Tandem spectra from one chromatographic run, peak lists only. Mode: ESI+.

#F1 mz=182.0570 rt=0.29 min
[182.058, 100]
[141.955, 17]
[159.974, 11]
[146.022, 9]
[111.025, 8]
[108.955, 7]
[129.975, 6]
[114.930, 5]
[157.966, 5]
[101.054, 5]

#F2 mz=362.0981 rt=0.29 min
[145.049, 100]
[127.036, 94]
[163.060, 86]
[203.056, 61]
[200.046, 56]
[281.073, 52]
[97.026, 47]
[85.025, 46]
[272.062, 32]
[191.040, 27]

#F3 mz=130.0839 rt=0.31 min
[130.085, 100]
[84.076, 41]
[84.040, 3]
[113.058, 2]

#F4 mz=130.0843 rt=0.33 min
[130.083, 100]
[84.075, 17]
[85.061, 5]
[84.043, 3]

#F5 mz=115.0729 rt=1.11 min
[115.072, 100]
[97.062, 37]
[90.944, 14]

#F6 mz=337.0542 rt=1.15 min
[337.057, 100]
[292.963, 15]
[158.978, 11]
[229.960, 11]
[196.955, 10]
[248.993, 10]
[316.886, 10]
[289.088, 9]
[235.026, 8]

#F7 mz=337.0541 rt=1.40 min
[153.103, 100]
[161.112, 100]
[244.012, 100]
[233.045, 78]
[319.045, 75]
[186.088, 66]
[145.023, 62]
[204.065, 62]
[313.003, 62]
[140.068, 59]

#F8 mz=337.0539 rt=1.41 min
[337.051, 100]
[215.015, 15]
[217.043, 9]
[150.986, 9]
[318.175, 8]
[319.047, 8]
[206.048, 8]
[232.937, 7]
[187.968, 7]
[216.031, 6]

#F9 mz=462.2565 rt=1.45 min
[283.177, 100]
[462.256, 25]
[133.087, 16]
[89.055, 10]
[284.184, 9]
[247.132, 8]
[178.113, 7]
[403.943, 6]
[139.074, 5]
[428.247, 5]

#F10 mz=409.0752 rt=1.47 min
[409.077, 100]
[177.053, 40]
[233.026, 26]
[199.034, 20]
[237.226, 18]
[145.026, 12]
[78.029, 12]
[303.055, 12]
[337.302, 11]
[208.993, 11]

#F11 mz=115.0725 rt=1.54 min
[115.072, 100]
[97.062, 73]
[98.064, 12]
[74.926, 6]
[100.941, 4]
[97.029, 3]

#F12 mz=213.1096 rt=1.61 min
[213.109, 100]
[199.997, 13]
[97.096, 12]
[201.032, 9]
[84.955, 9]
[116.963, 6]
[125.986, 6]
[143.986, 5]
[195.120, 5]

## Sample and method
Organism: Citrus sinensis
Acquired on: maXis 4G
Study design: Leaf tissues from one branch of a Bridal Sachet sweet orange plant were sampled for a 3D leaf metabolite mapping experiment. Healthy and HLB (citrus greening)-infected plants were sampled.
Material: leaf
Extract: ethanol (100%)
Dataset: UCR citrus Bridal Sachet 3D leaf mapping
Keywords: citrus, orange, HLB, greening, leaf
